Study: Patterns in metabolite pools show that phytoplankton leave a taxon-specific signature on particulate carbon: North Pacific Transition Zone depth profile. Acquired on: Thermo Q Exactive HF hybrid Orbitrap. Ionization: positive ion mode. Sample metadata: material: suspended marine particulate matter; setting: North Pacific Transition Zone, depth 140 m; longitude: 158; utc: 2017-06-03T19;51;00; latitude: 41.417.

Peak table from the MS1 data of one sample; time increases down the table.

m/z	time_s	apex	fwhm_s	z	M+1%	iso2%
879.064	619	5.8e4	9	-	-	-
276.092	619	5.5e4	12	-	-	-
158.154	619	4.3e4	12	-	-	-
74.033	619	4.0e4	17	-	-	-
300.910	619	3.5e4	8	-	-	-
323.044	620	1.5e5	19	-	-	-
187.108	620	4.0e4	8	-	-	-
229.122	620	3.8e4	6	-	-	-
195.076	621	9.2e4	9	-	-	-
295.920	621	4.2e4	12	-	-	-
287.067	621	4.2e4	19	-	-	-
210.981	621	3.9e4	22	-	-	-
174.112	622	1.2e5	48	-	-	-
188.128	622	5.0e4	18	-	-	-
357.511	622	5.0e4	8	-	-	-
390.054	622	4.6e4	13	-	-	-
211.300	622	3.5e4	11	-	-	-
718.021	623	6.8e4	48	-	-	-
317.877	623	6.0e4	40	-	-	-
89.071	623	3.8e4	10	-	-	-
128.118	623	3.3e4	13	-	-	-
159.076	624	2.0e5	8	-	-	-
200.043	624	4.1e4	8	-	-	-
148.097	624	3.8e4	15	-	-	-
122.097	626	3.4e4	7	-	-	-
270.966	626	3.8e4	16	-	-	-
170.958	626	3.2e4	6	-	-	-
262.950	627	3.6e4	19	-	-	-
143.154	628	8.1e4	17	-	-	-
607.559	628	4.8e4	7	-	-	-
391.284	628	4.0e4	25	-	-	-
196.067	628	3.5e4	11	-	-	-
115.059	629	1.3e5	19	-	-	-
137.107	629	4.0e4	30	-	-	-
266.222	629	3.7e4	5	-	-	-
438.015	630	6.8e4	37	-	-	-
130.123	631	9.5e4	16	-	-	-
82.053	631	4.4e4	15	-	-	-
145.061	633	7.9e4	10	-	-	-
356.279	633	5.3e4	157	-	-	-
134.081	634	1.7e5	9	-	-	-
304.904	634	4.6e4	50	-	-	-
759.528	635	3.6e4	5	-	-	-
90.055	636	8.3e4	7	-	-	-
442.009	636	6.3e4	17	-	-	-
760.527	636	4.6e4	15	-	-	-
195.121	637	4.0e4	8	-	-	-
130.980	637	3.5e4	10	-	-	-
183.098	638	4.1e4	5	-	-	-
559.049	638	3.8e4	10	-	-	-
173.991	638	3.5e4	13	-	-	-
74.033	639	5.0e4	15	-	-	-
115.059	640	1.5e5	17	-	-	-
282.279	640	3.5e4	10	-	-	-
152.036	640	3.3e4	6	-	-	-
490.967	641	4.3e4	16	-	-	-
140.118	642	4.2e4	13	-	-	-
362.504	642	3.5e4	6	-	-	-
192.123	643	1.6e5	10	-	-	-
105.090	643	8.2e4	53	-	-	-
266.222	643	4.9e4	8	-	-	-
610.055	644	1.3e5	31	-	-	-
611.054	644	1.2e5	24	-	-	-
525.559	644	8.6e4	20	-	-	-
502.051	644	5.2e4	15	-	-	-
294.925	644	3.9e4	33	-	-	-
108.081	645	1.2e5	7	-	-	-
823.066	645	1.1e5	42	-	-	-
722.051	645	8.6e4	46	-	-	-
129.139	645	6.3e4	10	-	-	-
323.969	645	5.3e4	52	-	-	-
608.558	645	4.9e4	20	-	-	-
579.560	646	1.1e5	31	-	-	-
500.054	646	1.1e5	10	-	-	-
577.563	646	7.4e4	26	-	-	-
604.563	647	5.4e4	41	-	-	-
343.042	647	5.1e4	41	-	-	-
449.049	649	1.5e5	23	-	-	-
876.570	649	1.0e5	22	-	-	-
600.520	649	7.2e4	23	-	-	-
222.958	649	4.4e4	29	-	-	-
173.092	649	4.1e4	6	-	-	-
180.038	649	3.6e4	27	-	-	-
820.071	649	3.3e4	10	-	-	-
712.567	650	2.0e5	37	-	-	-
664.058	650	1.4e5	23	-	-	-
470.558	650	1.0e5	24	-	-	-
314.544	650	9.7e4	16	-	-	-
760.527	650	6.6e4	14	-	-	-
581.557	650	6.3e4	34	-	-	-
141.067	650	6.0e4	66	-	-	-
174.113	650	4.3e4	5	-	-	-
495.062	650	2.3e5	38	-	-	-
711.569	650	2.0e5	28	-	-	-
115.059	650	1.9e5	15	-	-	-
471.557	650	1.7e5	25	-	-	-
473.554	650	1.6e5	23	-	-	-
363.553	650	1.3e5	30	-	-	-
288.182	650	1.2e5	7	-	-	-
550.562	650	1.0e5	7	-	-	-
605.562	650	7.1e4	31	-	-	-
741.565	650	5.9e4	26	-	-	-
759.529	650	5.7e4	10	-	-	-
90.061	650	5.6e4	66	-	-	-
494.014	650	4.9e4	11	-	-	-
582.557	650	4.2e4	4	-	-	-
419.052	650	4.0e4	14	-	-	-
178.041	650	3.9e4	17	-	-	-
709.571	650	3.8e4	8	-	-	-
110.060	650	3.6e4	5	-	-	-
96.056	650	3.4e4	7	-	-	-
416.556	651	1.9e5	25	-	-	-
313.545	651	1.8e5	39	-	-	-
819.073	651	1.7e5	39	-	-	-
821.069	651	1.6e5	49	-	-	-
555.555	651	1.4e5	24	1	48	-
232.044	651	1.2e5	47	-	-	-
108.057	651	8.2e4	6	-	-	-
208.119	651	5.6e4	5	-	-	-
362.504	651	4.1e4	15	-	-	-
269.125	652	2.0e5	5	-	-	-
183.160	652	1.5e5	5	-	-	-
527.554	652	9.7e4	11	-	-	-
607.559	652	7.3e4	24	-	-	-
815.078	652	6.5e4	16	-	-	-
442.009	652	5.8e4	18	-	-	-
309.551	652	5.8e4	37	-	-	-
792.571	652	4.8e4	17	-	-	-
152.118	652	4.3e4	6	-	-	-
469.559	652	4.3e4	23	-	-	-
413.510	652	3.6e4	15	-	-	-
760.028	653	2.2e5	23	-	-	-
341.045	653	2.1e5	41	-	-	-
421.549	653	2.1e5	39	-	-	-
131.118	653	2.0e5	4	-	-	-
708.073	653	1.7e5	37	-	-	-
138.103	653	1.7e5	4	-	-	-
172.144	653	1.6e5	4	-	-	-
88.064	653	1.5e5	71	-	-	-
134.118	653	1.5e5	5	-	-	-
758.031	653	1.4e5	18	-	-	-
817.076	653	1.3e5	40	-	-	-
716.562	653	1.2e5	22	-	-	-
230.150	653	1.2e5	3	-	-	-
158.129	653	1.2e5	4	-	-	-
710.570	653	1.2e5	16	-	-	-
100.112	653	1.0e5	5	-	-	-
397.044	653	1.0e5	39	-	-	-
86.097	653	7.9e4	6	-	-	-
654.021	653	7.7e4	22	-	-	-
262.984	653	7.3e4	53	-	-	-
234.041	653	6.3e4	9	-	-	-
868.081	653	5.9e4	23	-	-	-
742.563	653	5.7e4	24	-	-	-
60.081	653	5.7e4	30	-	-	-
602.517	653	5.4e4	17	-	-	-
136.087	653	4.7e4	5	-	-	-
194.070	653	4.5e4	4	-	-	-
396.045	653	4.2e4	15	-	-	-
446.553	653	4.1e4	21	-	-	-
592.978	653	3.8e4	14	-	-	-
164.128	654	2.2e5	4	-	-	-
602.017	654	2.1e5	23	1	55	-
554.556	654	1.9e5	38	-	-	-
122.071	654	1.7e5	6	-	-	-
115.087	654	1.6e5	4	-	-	-
139.098	654	1.5e5	6	-	-	-
223.954	654	1.4e5	24	-	-	-
114.103	654	1.3e5	4	-	-	-
100.087	654	1.2e5	5	-	-	-
390.055	654	1.1e5	22	-	-	-
120.102	654	9.0e4	3	-	-	-
117.102	654	8.3e4	5	-	-	-
135.092	654	7.9e4	4	-	-	-
597.024	654	7.9e4	20	-	-	-
128.983	654	7.3e4	13	-	-	-
490.967	654	5.5e4	13	-	-	-
652.025	654	5.5e4	22	-	-	-
492.016	654	5.4e4	7	-	-	-
601.518	654	5.4e4	14	-	-	-
599.521	654	4.8e4	36	-	-	-
115.059	655	2.2e5	12	-	-	-
303.903	655	2.1e5	55	1	28	43
275.955	655	2.0e5	31	1	31	-
759.030	655	1.9e5	22	-	-	-
263.932	655	1.9e5	12	1	20	-
359.508	655	1.8e5	15	-	-	-
313.883	655	1.8e5	7	-	-	-
127.098	655	1.8e5	5	-	-	-
299.909	655	1.7e5	11	-	-	-
360.507	655	1.6e5	20	-	-	-
315.880	655	1.6e5	6	1	24	-
182.970	655	1.4e5	33	-	-	-
174.988	655	1.3e5	23	-	-	-
102.034	655	1.2e5	9	-	-	-
211.978	655	1.1e5	43	-	-	-
486.973	655	1.1e5	30	-	-	-
383.852	655	1.0e5	7	-	-	-
361.505	655	9.9e4	23	-	-	-
111.039	655	9.7e4	8	-	-	-
